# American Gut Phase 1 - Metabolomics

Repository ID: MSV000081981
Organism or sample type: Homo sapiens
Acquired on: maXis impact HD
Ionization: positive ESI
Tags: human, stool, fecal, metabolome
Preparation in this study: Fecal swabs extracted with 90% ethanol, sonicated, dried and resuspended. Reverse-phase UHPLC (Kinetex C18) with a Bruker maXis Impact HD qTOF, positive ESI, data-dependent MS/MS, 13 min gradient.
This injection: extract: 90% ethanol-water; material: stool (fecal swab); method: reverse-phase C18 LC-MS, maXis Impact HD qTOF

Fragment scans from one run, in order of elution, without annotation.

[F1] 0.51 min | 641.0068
201.1020 41
208.9256 30
213.9247 19
249.9056 26
311.9499 24
353.9529 28
490.1108 24
506.1899 27
509.5385 43
518.8469 38
538.0069 26
554.6796 42
554.8360 20
561.6330 27
562.0014 36
573.7214 31
582.0367 35
602.0200 84
619.0707 26
639.3226 20
641.0018 100

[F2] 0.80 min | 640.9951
183.9475 20
187.0016 20
216.9536 18
233.0690 14
243.9438 20
258.8747 14
311.9531 28
371.9790 17
375.9663 19
381.1868 17
439.7892 24
457.9723 17
481.9754 14
522.0032 28
561.9983 15
577.0729 14
582.0185 21
594.9863 15
603.0055 16
621.9816 20
622.0381 19
641.0015 100

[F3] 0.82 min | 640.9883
210.9184 19
212.9192 13
276.8474 12
286.9319 17
341.2365 15
358.0623 13
359.2425 12
407.9996 22
442.8736 20
446.7709 12
459.5171 19
507.0946 23
508.0281 17
556.1832 13
566.8896 16
579.9685 14
580.7104 18
583.1690 16
602.0272 100
602.9543 13
640.9938 61

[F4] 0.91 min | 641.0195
210.9333 23
241.9436 29
279.0240 19
302.0789 18
311.9656 37
314.2204 29
358.8801 15
388.8239 19
510.1523 36
540.0135 45
541.1371 26
552.2589 19
557.3136 30
562.0161 24
573.7876 23
582.0071 27
590.7466 27
600.3499 24
602.0187 100
602.8865 39
622.0384 19

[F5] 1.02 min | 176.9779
119.0528 30
127.9639 28
128.9508 100
130.9999 31
132.1241 36
148.0796 34
157.9980 52
158.9599 36
167.0199 85
170.9599 82

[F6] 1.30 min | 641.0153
212.9184 43
250.9140 27
258.9759 31
267.9827 32
274.9815 30
328.0092 41
373.0421 36
374.8736 32
375.3084 26
435.8308 26
455.9792 34
473.3375 32
494.8418 24
507.7993 31
517.1455 49
539.9892 39
561.9762 27
582.0136 49
583.0046 24
602.0156 100
622.0034 27
637.9644 27

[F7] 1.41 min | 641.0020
248.9733 30
309.9473 26
371.9677 38
413.9721 18
420.8132 31
445.0783 22
455.9839 31
464.8232 32
491.7885 22
501.0456 23
524.9083 30
534.7883 30
538.0190 43
555.1833 32
580.7802 18
581.9896 28
601.2393 38
602.0166 100
607.7117 28
622.0427 19
636.7020 24
638.0468 18

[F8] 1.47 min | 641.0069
227.8931 17
244.9224 13
276.7552 14
327.9925 26
361.0404 16
417.1207 13
424.0523 18
455.9822 21
485.8299 21
487.9050 21
517.9915 20
536.7815 17
582.0139 16
593.7217 16
602.0221 100
604.2087 37
611.0786 13
641.0096 50

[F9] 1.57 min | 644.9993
157.1038 24
178.8815 24
244.9182 30
269.9944 26
284.9506 30
308.8557 33
491.1989 29
510.3667 36
547.8902 22
551.1375 21
554.1930 26
560.7674 26
562.0109 29
567.8271 28
585.3746 33
602.0297 100
616.7557 24
620.9725 28
641.5024 42
642.9634 28

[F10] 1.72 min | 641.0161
174.0302 66
186.0087 32
260.0207 45
284.8953 49
332.9357 34
407.9854 36
409.7975 32
447.9313 30
453.9948 47
475.4352 60
486.8257 51
489.9124 34
540.0004 32
552.3140 49
593.7101 34
598.7507 38
602.0221 100
603.0040 38
631.5151 64
637.3562 43

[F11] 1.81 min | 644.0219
209.9776 2
269.9349 2
273.7436 3
284.9724 3
344.9311 2
370.8871 3
375.0269 2
407.3185 2
440.8385 3
449.9172 4
474.7676 2
560.7400 3
579.9241 2
596.0862 2
602.0251 7
603.0299 4
616.8862 2
622.0303 2
633.0140 2
640.9992 14
641.5010 5
644.0138 100

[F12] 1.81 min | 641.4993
188.0403 40
224.7389 39
244.9214 27
267.0902 22
270.9816 24
315.8423 22
326.8930 23
331.9501 22
393.9655 32
394.9732 26
435.9802 22
448.7410 49
455.9919 45
470.8889 32
475.9963 28
497.9922 26
548.9424 26
582.0294 26
590.8710 24
599.0495 22
602.0214 100
603.0455 41

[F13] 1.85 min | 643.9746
248.9123 33
308.9927 44
320.9541 35
328.9791 33
332.8980 41
455.9644 27
467.9507 28
538.0209 29
559.9567 29
561.9795 28
562.0087 31
564.4957 32
568.3865 32
582.0261 100
590.1163 32
591.8502 37
602.0477 96
603.0140 28
638.7995 33
641.0060 100
641.9323 28
642.2958 47

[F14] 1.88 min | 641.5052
80.9463 29
101.0223 40
192.9287 32
243.9385 21
245.9296 30
249.1002 27
268.9226 27
352.9579 21
392.4211 30
413.9948 25
435.9702 23
457.9839 23
487.9584 21
506.6701 24
519.0140 34
519.9952 37
521.9948 31
602.0225 54
602.5694 26
623.0477 20
624.0228 25
641.5056 100

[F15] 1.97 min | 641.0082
184.1410 15
191.9528 10
227.9551 8
284.9286 9
288.9194 9
294.9145 17
316.1425 9
327.2561 11
344.0349 8
373.9298 8
442.8660 7
453.9937 11
457.0021 8
462.8889 7
493.8935 8
500.8737 7
513.1942 7
518.4160 10
587.6709 7
602.0100 32
634.7977 11
641.0065 100

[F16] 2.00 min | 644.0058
99.1123 3
195.9569 3
226.8950 3
265.9385 3
400.0260 5
439.9865 3
462.1854 3
463.4749 3
464.7184 3
469.9060 4
479.0507 3
479.9948 4
481.6872 3
484.7961 3
522.3724 3
522.9125 3
582.0398 4
602.0256 7
640.8381 3
641.0022 18
641.5125 12
644.0131 100

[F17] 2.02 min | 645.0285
117.0711 22
149.1286 30
168.0066 32
185.9194 48
274.9310 29
278.0692 23
338.9492 30
353.9943 26
355.7935 37
416.9856 33
422.4229 33
431.7559 38
528.9567 55
557.8586 34
565.0440 51
580.0591 32
600.1750 30
603.0198 41
611.1035 33
624.6954 37
642.0023 100
643.4894 37

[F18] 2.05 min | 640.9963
250.9346 18
253.9079 24
274.9266 18
308.9390 18
332.9387 16
340.9712 18
392.8200 23
395.9492 23
425.9100 17
455.9856 16
474.0008 20
484.0112 26
499.1326 23
518.0135 31
540.0120 29
551.0184 20
582.0187 26
597.9830 17
602.0245 100
617.9557 17
635.1490 20
640.9988 39

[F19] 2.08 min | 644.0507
151.0088 21
229.0486 16
243.9320 18
245.9364 20
291.0633 17
299.0702 20
312.0963 24
314.9728 16
353.9609 25
452.7607 16
455.9851 16
462.5481 17
517.9995 24
536.7520 16
561.9950 23
571.6712 16
577.9525 16
602.0146 44
637.9657 33
641.0053 100
641.5380 26
642.0067 16

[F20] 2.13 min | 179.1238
119.0495 100
120.0520 70
133.0315 45

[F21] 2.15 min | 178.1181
91.0558 11
97.9957 13
118.9408 8
119.0473 26
130.9913 9
153.9582 10
155.9763 6
161.0166 5
178.1206 100

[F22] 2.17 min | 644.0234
236.8402 16
287.0928 15
314.9617 13
361.2344 13
403.7565 17
412.8745 17
515.0281 16
521.2198 13
540.0112 17
541.9322 13
562.9769 18
572.9831 14
582.0064 17
583.0252 14
602.0263 58
602.0838 15
603.0319 23
604.0172 17
605.3004 13
640.9088 17
640.9990 100
641.5195 25

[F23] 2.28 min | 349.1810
79.0923 10
95.0123 7
114.0619 6
136.0112 9
164.8931 5
194.9850 6
199.1703 8
208.9581 5
240.9274 7
250.9503 6
263.9443 7
266.8795 6
272.7964 5
273.9443 7
303.9755 5
308.0115 10
312.7183 8
313.9830 6
326.0542 6
333.8298 8
340.0132 10
349.1846 100

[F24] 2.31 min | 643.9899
187.0002 35
242.9185 31
245.9384 38
311.9379 76
337.2101 28
341.7949 31
351.9494 30
390.9228 34
395.9615 31
528.7888 31
529.9955 39
543.0901 31
558.9959 41
577.9632 39
578.4375 41
582.0157 36
602.0172 50
617.9775 30
622.0395 43
632.6130 50
641.0132 100
641.5021 80

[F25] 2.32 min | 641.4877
251.9918 56
269.9380 51
298.9659 53
308.9861 42
351.9660 51
353.9562 42
354.0622 44
396.8471 49
502.0009 44
517.9852 64
535.4481 56
538.0115 69
539.9246 49
542.0135 60
602.0240 100
602.0543 78
605.8542 56
614.9490 44
623.0298 53
637.9691 44
638.9950 47
639.9614 47

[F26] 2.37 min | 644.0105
248.9792 6
289.9444 3
381.0283 4
394.9031 3
424.9386 4
433.6853 5
464.8373 4
494.1778 3
518.0070 4
521.8566 4
535.9447 3
539.9970 4
547.8017 3
573.2462 3
582.6158 4
602.0132 20
603.0172 5
622.0445 7
641.0098 39
641.4594 4
641.5148 9
644.0125 100

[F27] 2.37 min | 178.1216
74.9315 6
119.0491 48
149.0093 8
172.9495 14
173.0069 5
178.1206 100

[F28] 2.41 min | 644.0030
162.9929 4
293.1102 3
297.7146 3
313.2162 5
324.8267 4
335.1812 5
368.2016 3
370.8806 4
386.8962 3
420.0474 5
433.9861 4
442.8691 4
461.4837 3
477.3690 4
518.0005 7
556.8873 4
582.0153 5
583.0353 5
602.0226 24
641.0132 15
641.4881 3
644.0121 100

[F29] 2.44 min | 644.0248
101.0048 20
212.9173 23
246.2708 17
267.9467 12
299.0477 15
335.0158 12
357.0726 13
370.9358 16
413.2370 22
522.0192 15
532.3220 16
562.0073 12
591.5527 14
602.0239 51
603.0132 18
614.4729 13
615.3922 16
616.8120 16
622.0297 18
641.0038 100
641.5006 34
642.0085 27

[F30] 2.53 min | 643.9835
194.9262 25
252.8909 30
287.9403 33
331.0049 38
333.9467 25
394.8307 32
406.3407 28
476.9934 35
479.9832 24
492.0969 24
517.9614 32
526.5617 25
531.2375 38
531.6462 50
561.9988 30
563.0245 38
602.0315 84
603.0342 26
622.0300 31
641.0044 100
641.4954 51
642.2482 24
